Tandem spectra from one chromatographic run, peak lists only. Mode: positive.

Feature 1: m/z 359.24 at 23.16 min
Peak m/z:
187.172 213.044 221.171 232.139 240.190 241.260 281.260 287.351 288.152 297.069 298.210 299.280 300.115 301.032 303.121 312.274 313.159 316.075 323.195 327.158 341.126 342.145
RelativeIntensity:
3 6 4 3 3 4 4 6 4 6 7 7 4 5 7 3 6 4 10 17 100 13

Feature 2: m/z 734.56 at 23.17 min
Peak m/z:
288.143 386.446 389.237 416.382 443.080 449.807 461.766 495.583 516.912 526.044 572.283 606.144 621.167 646.059 652.840 655.380 690.654 694.042 698.288 703.485 716.162 725.473
RelativeIntensity:
85 19 35 9 25 14 34 49 72 100 19 49 7 13 35 16 34 19 26 54 54 69

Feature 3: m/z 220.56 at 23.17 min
Peak m/z:
96.884 122.140 146.064 151.101 160.086 161.094 163.106 164.188 173.175 174.059 175.037 176.135 177.041 178.082 178.985 189.055 190.208 192.124 193.002 202.089 203.013 204.068
RelativeIntensity:
7 6 5 6 8 26 10 6 8 7 19 28 23 25 13 6 7 13 10 89 100 45

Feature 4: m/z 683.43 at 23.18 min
Peak m/z:
211.199 270.816 302.783 387.313 405.457 407.236 411.259 537.256 555.503 565.526 584.991 607.328 609.937 621.309 625.508 626.418 637.881 640.469 644.833 647.073 647.747 665.338
RelativeIntensity:
19 28 15 26 19 20 22 48 30 36 38 40 39 23 100 58 20 27 18 17 21 90

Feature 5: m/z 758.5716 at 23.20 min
Peak m/z:
333.143 374.434 390.385 429.947 437.863 484.363 552.449 564.277 595.677 613.563 615.285 631.336 643.265 653.532 658.833 661.161 713.232 715.279 716.339 723.271 741.335 743.153
RelativeIntensity:
15 16 19 4 13 8 10 25 21 13 4 15 12 13 2 8 10 31 23 33 100 21

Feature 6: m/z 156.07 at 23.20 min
Peak m/z:
59.961 73.087 96.054 110.090 111.058 113.054 113.998 114.991 120.109 122.922 124.113 127.144 128.113 137.998 138.977 141.078
RelativeIntensity:
4 18 8 33 4 3 57 3 1 1 4 3 8 100 7 1

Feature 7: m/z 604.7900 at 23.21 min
Peak m/z:
326.132 396.416 402.100 410.099 437.026 458.198 477.448 478.210 484.244 497.486 507.141 533.536 545.318 551.166 559.292 559.936 561.169 567.889 569.084 586.139 587.296 589.061
RelativeIntensity:
21 15 12 15 14 12 23 21 18 12 16 22 24 16 30 33 65 31 62 100 39 13

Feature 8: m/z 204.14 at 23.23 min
Peak m/z:
125.986 131.993 133.988 137.935 145.166 148.172 158.044 158.942 161.162 162.107 167.968 172.087 176.108 185.977 187.209 188.983
RelativeIntensity:
61 2 1 7 1 4 2 1 3 3 31 3 5 100 1 17

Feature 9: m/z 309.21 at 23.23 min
Peak m/z:
181.097 182.156 183.180 189.142 199.203 221.068 223.000 231.106 245.128 249.198 250.176 252.997 263.221 264.191 265.134 267.087 267.847 273.000 277.086 281.160 291.109 292.129
RelativeIntensity:
5 4 5 4 5 22 4 7 10 8 11 18 12 6 7 10 4 5 17 7 100 17

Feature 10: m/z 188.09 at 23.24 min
Peak m/z:
82.876 83.881 88.046 109.942 111.059 111.979 114.013 115.957 126.127 128.075 129.110 131.995 142.164 144.044 146.052 146.961 152.031 155.847 160.051 161.036 169.900 179.197
RelativeIntensity:
11 6 2 7 17 4 3 3 49 20 7 3 14 14 22 10 4 14 10 5 100 3

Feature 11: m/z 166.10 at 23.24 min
Peak m/z:
83.014 83.916 95.003 96.042 106.942 110.059 112.112 120.109 122.963 123.890 124.969 134.160 138.105 148.044 149.100
RelativeIntensity:
6 6 3 4 2 5 4 14 2 100 83 4 29 24 42

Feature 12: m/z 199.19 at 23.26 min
Peak m/z:
68.880 70.064 80.973 83.958 93.997 94.956 96.978 98.053 100.862 108.973 109.918 112.149 129.161 140.080 143.044 153.095 157.005 163.138 170.982 180.982 182.023 184.187
RelativeIntensity:
9 9 10 23 12 12 21 13 8 7 7 10 7 7 23 7 35 19 14 100 17 7

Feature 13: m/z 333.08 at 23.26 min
Peak m/z:
219.142 223.131 227.287 231.057 231.839 245.152 248.078 258.991 268.975 271.964 273.150 274.113 286.912 291.329 296.251 297.256 305.218 306.057 314.288 315.112 316.168 324.345
RelativeIntensity:
4 3 4 3 3 8 3 3 3 8 12 3 4 6 3 10 12 3 24 100 9 6

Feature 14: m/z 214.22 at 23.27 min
Peak m/z:
85.076 100.120 101.946 110.123 112.083 116.039 126.064 128.154 138.039 144.080 154.033 157.936 168.085 170.910 172.149 172.884 178.168 182.023 183.983 195.930 197.188 199.110
RelativeIntensity:
14 7 17 5 6 23 10 7 5 18 17 46 43 8 71 55 10 16 15 100 24 40

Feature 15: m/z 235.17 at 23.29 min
Peak m/z:
122.991 147.112 163.135 164.976 175.125 176.069 178.995 188.932 190.081 191.005 193.031 194.033 202.018 203.145 205.249 206.104 217.088 218.190
RelativeIntensity:
3 2 4 2 4 2 100 7 1 2 3 2 2 1 3 1 21 6

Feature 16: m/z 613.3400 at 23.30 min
Peak m/z:
281.222 283.286 303.134 311.254 356.143 402.386 403.423 471.149 484.705 486.260 487.140 514.951 549.269 551.458 567.848 569.311 570.111 581.431 583.086 585.085 595.096 604.072
RelativeIntensity:
10 10 15 10 20 12 13 14 9 59 13 46 23 18 10 91 17 11 13 32 100 25

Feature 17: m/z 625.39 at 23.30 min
Peak m/z:
227.190 245.084 252.315 299.219 395.052 403.493 442.983 449.002 498.563 505.387 513.291 524.275 549.114 553.186 565.226 567.387 581.266 582.269 589.128 593.048 607.095 609.872
RelativeIntensity:
22 24 13 9 12 10 9 14 8 22 13 14 14 23 10 17 9 11 37 28 100 8

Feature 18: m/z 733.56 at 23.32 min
Peak m/z:
365.365 419.409 421.283 455.202 479.808 541.396 575.501 587.210 602.825 633.657 651.368 672.207 687.031 689.295 690.114 701.116 715.134 715.764
RelativeIntensity:
14 51 8 37 28 24 48 32 19 53 13 11 27 92 8 78 100 77

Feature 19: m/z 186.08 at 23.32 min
Peak m/z:
59.922 83.988 88.031 97.906 123.853 124.858 125.846 127.024 128.028 130.041 138.116 139.868 141.900 144.052 154.165 155.895 158.005 159.187 168.024 169.111 170.987
RelativeIntensity:
9 2 3 3 3 1 22 4 1 5 5 2 6 20 2 3 2 2 100 1 1

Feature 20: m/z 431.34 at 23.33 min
Peak m/z:
154.896 231.097 255.299 281.051 301.168 303.174 318.190 324.241 333.096 339.135 343.284 353.010 356.439 359.231 369.243 371.681 384.808 395.018 396.064 397.164 413.136 414.146
RelativeIntensity:
6 4 4 6 5 17 4 5 7 4 9 5 6 4 4 13 9 5 12 7 100 45

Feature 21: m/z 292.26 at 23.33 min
Peak m/z:
106.989 135.161 165.167 166.028 187.029 219.070 228.202 231.110 232.117 236.024 246.195 246.984 248.084 249.173 250.020 251.253 256.155 260.260 262.975 274.132 275.312 277.247
RelativeIntensity:
2 2 2 6 4 100 2 4 3 2 6 2 7 1 5 3 3 3 3 42 4 2

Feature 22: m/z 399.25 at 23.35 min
Peak m/z:
199.015 209.266 225.181 252.871 271.282 277.204 287.068 295.134 299.032 309.220 315.354 325.098 353.345 354.285 355.228 357.257 361.307 363.265 371.367 376.859 381.128 382.214
RelativeIntensity:
32 2 5 2 3 3 3 3 100 3 3 3 3 3 3 5 3 4 3 3 46 5

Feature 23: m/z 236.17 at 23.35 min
Peak m/z:
123.149 137.867 151.976 162.124 163.198 164.149 174.036 176.182 177.217 179.043 180.087 189.981 191.215 192.241 194.199 195.123 204.177 208.102 217.180 218.181 219.177 220.081
RelativeIntensity:
2 3 3 3 4 1 3 5 4 35 100 5 2 5 5 2 3 4 1 25 5 1

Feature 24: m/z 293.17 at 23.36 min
Peak m/z:
148.977 165.005 166.193 166.836 203.220 219.134 220.142 229.123 232.180 233.116 237.113 247.029 248.086 248.920 251.122 257.166 261.170 262.167 264.309 265.228 275.101 275.982
RelativeIntensity:
33 4 4 7 5 36 29 4 7 8 11 19 12 4 12 13 10 4 8 13 100 21

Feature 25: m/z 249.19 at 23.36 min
Peak m/z:
118.933 133.074 135.087 137.065 175.205 177.154 178.951 185.167 188.982 190.153 192.080 193.073 203.082 205.172 206.054 207.097 213.045 221.163 222.218 231.086 232.246 235.134
RelativeIntensity:
2 2 1 6 2 2 1 2 7 2 1 100 7 4 1 5 1 3 1 28 7 1

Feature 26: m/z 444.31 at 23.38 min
Peak m/z:
232.152 238.217 245.128 319.218 321.340 325.333 326.360 370.248 373.006 375.177 381.080 382.185 384.340 386.402 398.084 399.093 400.166 401.098 408.134 425.330 426.288 427.202
RelativeIntensity:
3 4 3 3 2 2 4 2 2 5 3 3 3 3 2 100 9 4 3 7 24 19

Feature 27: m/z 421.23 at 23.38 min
Peak m/z:
146.994 202.960 221.055 261.112 276.964 294.368 321.111 347.371 357.229 358.324 359.320 361.148 362.269 363.146 376.244 379.212 380.029 385.039 402.171 403.108 404.149 412.389
RelativeIntensity:
17 6 6 2 2 2 100 2 3 2 4 2 2 3 3 2 2 4 2 27 4 2

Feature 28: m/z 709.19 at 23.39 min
Peak m/z:
347.119 399.293 425.222 431.170 433.449 458.059 498.333 509.209 537.202 548.891 586.977 593.380 617.047 637.414 665.310 667.203 668.281 682.396 685.846 690.612 691.438 692.335
RelativeIntensity:
10 12 19 23 12 22 4 7 11 17 28 11 9 16 7 8 13 16 31 9 100 11

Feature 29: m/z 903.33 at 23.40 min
Peak m/z:
521.387 672.466 706.543 793.563 845.375 859.370 867.250 885.341
RelativeIntensity:
69 75 16 74 100 77 9 73

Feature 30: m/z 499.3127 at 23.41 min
Peak m/z:
249.155 317.222 364.258 371.312 372.252 381.466 390.468 399.113 418.170 419.284 440.864 443.206 452.061 453.140 455.034 463.529 471.116 472.067 476.951 481.265 482.044 490.864
RelativeIntensity:
6 6 5 5 11 6 7 100 6 4 8 6 4 9 8 9 6 6 4 60 12 5

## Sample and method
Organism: Ircinia campana
Mass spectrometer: 7T LTQ FT Ultra, Thermo Fisher Scientific
Material: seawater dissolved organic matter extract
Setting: near-shore hard bottom reef
Treatment: inhalant reef water
Method: reverse phase LC, positive ESI, FT-ICR
Data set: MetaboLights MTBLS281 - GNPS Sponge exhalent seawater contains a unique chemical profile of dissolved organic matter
